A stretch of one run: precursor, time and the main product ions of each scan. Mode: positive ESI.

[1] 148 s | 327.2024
327.198,999 325.163,482 291.171,279 252.114,212 225.093,212 222.080,250 181.046,488 167.070,384 141.097,260 133.086,301 129.075,216 107.051,406 89.060,542 87.045,238

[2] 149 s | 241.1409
241.141,999 235.041,144 223.138,273 223.095,217 221.064,213 220.077,159 207.138,310 205.119,168 181.085,193 181.058,165 165.087,166 155.073,183 143.111,198 132.102,155

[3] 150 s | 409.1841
409.183,999 407.185,122 391.192,154 365.149,160 350.255,95 347.037,85 339.075,85 251.124,90 248.104,91 227.086,106 227.055,101 223.091,88 205.115,88 158.997,102

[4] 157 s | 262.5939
251.086,999 245.141,175 236.084,164 227.129,196 227.078,238 218.067,157 217.122,160 209.159,198 209.121,209 181.125,196 173.132,217 158.996,157 143.105,157 98.974,263

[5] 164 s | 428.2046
428.206,999 426.221,123 255.086,150 254.102,235 251.130,360 191.069,155 185.083,164 184.073,467 173.102,131 172.095,237 133.054,137 104.110,177 103.037,122 101.058,194

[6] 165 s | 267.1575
267.158,999 250.114,302 249.144,134 249.112,924 231.131,62 231.101,83 221.116,72 219.102,75 204.079,101 189.092,83 187.075,122 159.080,125 139.073,65 112.092,69

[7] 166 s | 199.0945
199.095,999 181.085,198 180.124,252 166.097,238 159.063,223 158.046,220 155.069,230 152.046,198 142.077,220 135.115,227 134.035,216 129.037,234 101.061,234 99.082,234

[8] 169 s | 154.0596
154.060,999 151.034,131 141.050,115 137.096,84 133.052,71 128.039,82 127.037,119 121.057,112 121.043,133 111.080,132 111.046,90 110.090,80 106.994,98 95.086,80

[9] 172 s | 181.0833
181.083,999 166.102,179 163.074,224 159.064,192 154.086,174 153.058,174 150.065,187 147.078,246 147.035,174 141.959,288 141.091,187 128.025,174 121.099,195 91.055,206

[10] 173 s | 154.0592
154.058,999 141.020,124 137.058,102 136.052,104 133.072,110 127.035,373 119.941,116 111.083,187 109.105,110 109.039,114 97.030,126 93.036,124 92.875,149 83.046,116

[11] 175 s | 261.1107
261.110,999 243.123,172 226.042,122 209.151,154 207.139,309 207.102,200 206.036,136 184.075,122 183.103,142 175.115,122 152.981,121 143.112,245 132.076,121 101.061,127

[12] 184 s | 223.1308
223.130,999 213.183,111 207.167,84 207.137,132 202.102,90 195.045,104 186.101,103 177.139,87 175.091,107 167.041,90 161.140,84 137.077,98 99.044,80 97.064,84

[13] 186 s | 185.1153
185.114,999 179.023,279 175.082,276 173.059,183 167.107,241 163.113,500 162.993,203 145.101,189 143.998,302 142.020,241 139.112,177 125.097,226 125.059,186 79.057,203

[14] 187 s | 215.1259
206.109,577 205.057,394 202.105,411 197.117,461 192.053,377 185.048,416 181.066,433 180.008,366 179.107,455 170.193,505 160.075,494 151.068,999 133.102,422 105.069,466

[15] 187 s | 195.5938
194.078,652 189.042,652 184.082,940 179.107,931 175.075,999 161.098,728 128.063,652 124.988,847 119.082,838 109.955,516 97.990,500 95.087,525 89.064,542 85.101,559

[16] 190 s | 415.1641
415.165,999 397.189,131 263.081,527 245.070,736 233.091,125 229.107,279 227.060,569 225.109,180 211.093,184 209.049,354 189.117,122 169.046,135 165.092,158 165.023,123

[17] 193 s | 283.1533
283.151,999 265.146,160 261.040,112 255.122,96 249.148,114 245.068,171 225.020,110 219.090,98 208.083,150 207.136,195 195.056,100 183.101,207 133.063,130 99.042,110

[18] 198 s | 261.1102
261.113,999 255.894,195 251.085,158 244.166,177 243.160,337 243.123,197 233.103,181 230.073,165 197.069,172 183.136,362 172.998,153 165.128,195 149.981,160 144.111,163

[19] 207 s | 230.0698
230.071,999 213.149,379 211.173,429 211.074,311 197.011,280 195.137,738 189.117,269 172.097,275 171.103,256 163.025,306 160.990,238 150.063,641 109.103,322 105.034,748

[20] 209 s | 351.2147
351.215,999 349.198,34 343.111,30 333.204,84 332.224,35 317.221,44 314.209,43 293.176,31 293.139,29 289.227,29 253.052,31 235.093,65 223.097,29 211.060,40

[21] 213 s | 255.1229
255.120,566 239.158,275 237.147,346 209.155,299 198.111,260 172.094,401 169.084,999 165.038,287 163.082,271 151.076,279 149.060,440 130.051,476 121.030,555 105.034,303

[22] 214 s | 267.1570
267.156,999 249.151,92 244.078,60 223.110,68 206.082,54 193.800,60 186.152,64 186.076,65 177.097,82 172.104,55 163.080,81 161.095,54 139.075,58 94.069,56

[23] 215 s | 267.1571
267.157,999 265.142,67 249.145,121 245.046,116 239.124,102 222.152,76 209.159,93 195.113,66 194.055,87 179.105,83 127.115,70 127.075,74 123.121,102 95.082,96

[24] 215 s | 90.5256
90.526,507 88.524,367 88.022,773 85.521,546 83.124,39 79.018,999 78.755,86

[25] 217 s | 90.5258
88.023,999 80.023,343 79.099,67 79.078,67 79.017,858 78.933,270

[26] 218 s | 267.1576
267.156,999 255.117,62 249.147,78 247.113,56 218.096,52 209.113,72 197.170,64 186.112,58 152.043,51 134.104,55 127.084,63 125.055,51 113.111,63 110.013,77

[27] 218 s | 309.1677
309.168,999 307.159,189 293.218,168 293.138,75 292.227,118 265.181,81 245.047,96 231.099,86 195.108,75 135.082,75 127.110,136 101.061,105 95.088,73 83.088,74

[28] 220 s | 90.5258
88.119,145 88.022,999 79.015,547

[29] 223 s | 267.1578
267.157,999 263.084,112 251.152,99 250.106,101 249.151,145 247.157,106 239.060,101 205.007,118 172.118,110 157.083,113 155.056,106 152.070,115 146.058,96 129.056,102

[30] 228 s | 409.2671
409.264,999 407.245,756 407.201,477 251.122,395 246.144,386 242.141,341 237.160,732 235.135,374 235.098,415 225.149,329 219.151,654 215.118,547 191.158,345 185.088,378

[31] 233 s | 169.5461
167.045,999 158.037,507 154.026,71 150.030,71 149.036,101 147.974,107 144.015,82 140.025,89 135.084,80 129.026,73 102.023,324 94.015,85 91.054,229 85.065,72

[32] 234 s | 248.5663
246.065,623 241.113,232 238.061,304 237.059,999 228.065,471 228.001,356 225.980,272 194.075,240 179.081,312 163.975,232 119.087,260 91.052,420 91.033,300 86.096,256

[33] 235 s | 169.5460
167.043,999 166.061,194 166.030,185 159.070,176 158.038,368 157.048,185 156.041,197 145.954,194 133.101,182 127.109,165 127.075,170 95.090,168 91.054,278 81.070,212

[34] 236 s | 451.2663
451.267,999 449.247,406 409.153,106 393.232,93 389.241,102 349.155,111 335.194,152 251.166,244 249.147,100 201.128,89 170.116,87 163.110,104 123.077,139 111.077,129

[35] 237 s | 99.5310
97.030,415 91.024,649 88.024,999

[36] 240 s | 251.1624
251.162,999 242.108,110 241.115,114 224.776,115 216.052,127 197.013,115 174.968,110 172.108,107 144.072,130 141.136,104 133.068,109 119.085,104 91.056,115 87.043,117

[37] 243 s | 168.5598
167.039,186 166.060,453 158.066,199 158.041,209 157.051,501 147.975,183 145.067,209 137.056,209 133.018,238 122.978,199 106.036,328 105.034,999 104.933,206 96.995,202

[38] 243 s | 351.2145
351.214,999 349.196,208 322.144,93 293.178,88 291.118,100 229.080,93 208.061,70 163.072,91 159.085,71 149.102,92 135.084,78 132.079,71 114.091,204 89.062,71

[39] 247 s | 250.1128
250.113,999 221.064,97 201.109,74 195.095,73 175.018,74 165.061,79 164.066,78 163.074,154 128.908,71 121.026,82 113.058,67 111.048,71 106.034,69 105.035,300

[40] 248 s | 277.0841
277.086,999 275.154,255 258.108,314 249.152,336 228.062,233 227.144,278 197.005,251 191.122,278 191.081,340 149.024,430 139.095,233 137.056,287 121.100,269 101.025,269

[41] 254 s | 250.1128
250.113,999 239.076,237 238.083,85 229.088,98 221.090,86 220.124,98 201.072,169 197.008,84 193.098,88 189.099,122 163.075,227 127.874,85 117.099,105 83.083,99

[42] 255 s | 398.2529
398.254,999 396.239,70 396.190,95 382.239,61 362.225,61 312.221,100 304.142,67 294.212,70 269.119,67 258.102,66 240.152,59 226.141,151 163.115,73 109.098,93

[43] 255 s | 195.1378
195.136,911 177.125,448 150.134,962 149.169,507 149.133,713 148.085,463 142.046,558 137.100,485 135.116,999 125.053,551 111.081,903 97.070,536 95.084,433 94.078,463

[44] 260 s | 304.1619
304.165,513 269.101,678 249.186,630 240.168,527 230.115,575 225.097,999 225.075,630 210.092,479 203.108,513 172.135,725 160.997,862 143.105,725 134.060,678 105.033,759

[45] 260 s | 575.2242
573.299,77 556.311,62 465.171,64 362.718,66 358.084,75 338.108,321 337.106,999 335.189,66 333.219,60 270.161,61 262.114,107 261.108,751 143.082,62 95.086,59

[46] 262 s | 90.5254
89.021,999 88.023,908 87.006,787 79.015,984

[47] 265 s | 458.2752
458.273,999 456.227,370 371.096,355 363.221,255 294.154,255 288.190,333 286.168,780 268.164,437 265.113,340 261.109,899 259.148,266 233.083,318 205.129,333 165.097,248

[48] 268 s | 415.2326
415.236,999 413.267,794 368.217,205 337.220,225 287.114,217 261.112,211 235.137,253 209.115,329 175.109,279 143.105,293 133.103,256 125.096,594 116.060,203 97.098,301

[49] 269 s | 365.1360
365.136,999 363.211,240 358.211,116 349.198,184 334.729,110 323.083,170 304.136,119 239.078,114 192.102,112 181.082,119 174.968,138 167.116,140 159.120,123 141.093,119

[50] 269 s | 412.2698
412.267,999 394.256,213 377.226,117 375.258,177 354.219,106 317.168,123 260.167,106 240.161,199 235.132,106 222.154,168 195.100,110 172.137,161 143.074,126 99.040,110

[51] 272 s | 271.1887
271.188,999 248.127,150 235.207,150 232.099,185 230.117,178 226.105,173 212.067,148 205.032,155 177.128,170 130.058,160 119.087,168 105.033,165 99.044,150 95.086,160

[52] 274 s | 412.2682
412.268,999 410.221,168 397.212,191 393.246,176 387.204,162 303.163,162 240.158,211 223.133,285 218.161,164 183.105,183 175.114,181 127.111,300 123.117,195 123.079,217

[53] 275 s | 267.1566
267.156,999 260.154,146 250.169,173 249.141,190 245.042,185 241.093,118 239.158,105 213.128,110 210.151,110 207.139,106 197.049,118 188.094,106 146.060,108 145.108,117

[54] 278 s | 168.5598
167.042,477 166.058,805 158.036,403 157.053,910 151.027,395 149.979,410 142.054,425 139.074,403 133.019,403 115.008,447 105.034,999 99.048,455 89.060,373 85.099,477

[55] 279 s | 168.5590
167.041,221 157.050,408 156.105,210 152.038,217 151.071,213 149.952,180 139.020,217 133.013,180 129.150,243 125.059,243 116.964,172 115.007,165 105.033,999 84.960,176

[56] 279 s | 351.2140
351.212,999 349.236,194 301.193,170 231.137,156 226.161,153 195.103,213 193.081,208 186.087,153 172.129,151 134.076,182 125.096,168 119.085,156 114.091,256 95.082,151

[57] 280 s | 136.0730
136.072,999 133.058,222 130.019,265 95.086,191

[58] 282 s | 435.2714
435.271,999 433.261,160 417.269,105 404.137,54 398.192,59 389.162,56 375.217,67 364.253,50 290.220,59 268.145,70 261.112,63 227.111,54 226.147,58 145.105,51

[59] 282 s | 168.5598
162.005,316 157.049,652 155.054,290 151.079,295 149.091,321 148.042,300 125.077,285 124.048,295 112.990,492 110.064,316 110.011,342 106.040,399 105.032,999 75.024,310

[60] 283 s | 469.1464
469.146,999 467.347,133 467.292,143 440.120,94 409.197,97 384.189,95 341.151,94 321.117,121 262.115,172 261.168,92 261.110,720 260.138,100 233.074,231 179.105,98

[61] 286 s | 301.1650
293.220,476 280.103,461 261.114,530 243.060,638 227.141,461 199.092,469 131.080,469 121.100,999 113.068,584 105.035,930 97.105,484 93.070,715 87.047,515 82.067,492

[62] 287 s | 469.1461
469.149,999 467.246,294 435.281,249 381.140,171 283.163,190 262.111,228 261.150,225 261.110,883 250.916,204 233.080,586 216.107,197 201.103,178 152.048,173 147.118,195

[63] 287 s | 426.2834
426.284,999 329.146,162 295.127,186 233.078,256 209.055,166 203.083,162 202.111,164 176.156,169 172.137,270 168.144,157 167.108,164 148.117,157 129.094,159 114.088,162

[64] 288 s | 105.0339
105.035,999 77.042,297

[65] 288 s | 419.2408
419.239,999 417.254,168 417.229,190 403.226,120 389.225,137 382.257,129 367.169,168 334.148,120 333.185,112 233.134,122 211.079,125 191.100,113 155.111,125 125.094,203

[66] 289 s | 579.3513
579.347,999 577.332,353 559.314,198 523.207,221 463.269,182 381.192,221 379.201,167 338.110,235 337.104,250 321.201,180 267.156,227 262.113,233 143.109,192 143.084,173

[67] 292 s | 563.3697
563.369,999 561.339,422 545.292,118 471.227,140 448.279,130 447.272,116 368.333,115 337.108,140 335.194,134 306.175,116 253.188,115 249.144,128 201.130,118 183.105,125

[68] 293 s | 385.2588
383.177,999 368.247,494 367.250,894 349.236,536 331.235,526 291.195,394 263.123,463 262.117,725 201.086,473 197.118,552 195.138,626 170.121,389 151.112,689 97.105,547

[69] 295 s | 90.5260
88.021,999 87.002,478 79.019,985

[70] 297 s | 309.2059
309.202,916 300.675,382 293.210,441 291.193,999 285.315,338 273.181,431 263.113,382 244.109,333 214.133,333 177.097,348 176.064,338 127.115,382 117.088,426 109.102,446

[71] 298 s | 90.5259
88.022,999 87.062,453 87.006,453 81.869,255 80.036,149 79.060,113 79.016,822

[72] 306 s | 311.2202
293.204,940 293.176,612 264.136,529 253.090,554 247.079,571 181.119,780 181.072,705 181.045,520 179.108,529 153.089,999 140.152,529 111.039,512 107.086,546 105.067,512

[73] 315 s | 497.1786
497.180,999 495.271,59 479.330,70 464.369,74 375.131,78 326.225,64 277.069,127 267.149,64 262.114,74 261.110,798 259.090,65 252.758,67 233.077,87 129.053,79

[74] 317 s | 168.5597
167.044,698 166.055,896 163.075,508 157.053,612 152.112,456 150.064,482 137.970,431 131.000,500 115.011,517 110.103,388 109.066,388 105.033,999 88.025,603 86.991,379

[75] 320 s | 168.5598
166.056,586 157.051,793 152.009,543 136.045,576 131.007,956 129.019,771 128.014,532 127.156,608 124.052,532 122.058,673 112.992,999 112.119,630 105.035,760 104.980,521

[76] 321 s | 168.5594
167.043,999 166.057,504 158.041,635 157.053,616 155.974,495 150.008,486 149.079,439 131.005,448 115.007,476 110.975,588 109.100,476 108.961,430 105.035,924 84.963,579

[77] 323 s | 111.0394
109.027,164 99.029,228 99.013,784 96.009,468 89.002,809 88.023,999 87.001,392 79.016,847

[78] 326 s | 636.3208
636.319,331 633.404,228 559.274,440 545.266,209 508.252,145 499.246,162 319.194,207 313.126,267 263.242,164 259.170,269 200.149,186 199.148,999 157.104,196 99.044,137

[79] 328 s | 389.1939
389.195,999 387.335,177 387.268,441 346.659,158 344.110,170 341.134,527 327.210,146 308.140,144 250.066,151 208.971,149 207.062,218 197.009,149 136.920,181 105.033,339

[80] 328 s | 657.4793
657.483,623 639.333,639 466.219,543 442.213,512 374.201,551 345.167,639 339.050,519 338.112,512 335.180,536 233.180,999 204.205,591 175.135,687 159.083,496 117.092,807

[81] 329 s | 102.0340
97.030,268 88.946,49 88.024,999 79.019,617

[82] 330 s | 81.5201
79.018,999

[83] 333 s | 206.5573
204.052,131 198.103,91 197.012,213 195.049,520 194.099,91 186.052,91 180.006,182 179.001,323 160.990,446 157.043,78 150.869,111 137.065,83 106.037,111 105.034,999

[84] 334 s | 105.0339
105.035,999 95.048,166 77.038,219

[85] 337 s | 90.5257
90.528,317 88.023,706 79.519,999 79.015,287

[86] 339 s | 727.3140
727.314,999 668.291,204 667.293,271 607.266,71 434.078,254 427.214,59 416.062,121 412.227,69 411.237,206 226.169,79 225.164,125 197.130,63 159.120,58 143.109,55

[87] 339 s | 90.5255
88.023,999 87.003,187 82.011,180 80.066,67 79.014,197 77.011,197

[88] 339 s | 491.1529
489.320,111 489.291,112 489.279,97 430.179,106 388.253,102 337.111,163 335.096,111 334.098,999 333.152,133 254.102,134 251.123,136 160.993,132 149.059,190 105.032,151

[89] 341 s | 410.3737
410.373,999 408.238,149 391.313,151 377.230,160 376.316,220 358.313,149 334.133,145 264.158,182 229.141,211 179.188,149 163.077,233 114.092,149 108.090,160 77.037,147

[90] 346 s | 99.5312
97.032,833 82.011,999

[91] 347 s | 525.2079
525.209,999 452.291,59 409.126,87 404.185,59 373.240,58 369.184,59 339.251,61 337.101,57 305.163,62 305.101,125 292.125,71 261.112,157 157.085,57 105.035,58

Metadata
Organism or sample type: Homo sapiens
Mass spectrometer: maXis (Bruker Daltonics maXis series)
Preparation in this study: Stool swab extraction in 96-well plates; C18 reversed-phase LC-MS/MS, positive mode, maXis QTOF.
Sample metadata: material: human stool
Title: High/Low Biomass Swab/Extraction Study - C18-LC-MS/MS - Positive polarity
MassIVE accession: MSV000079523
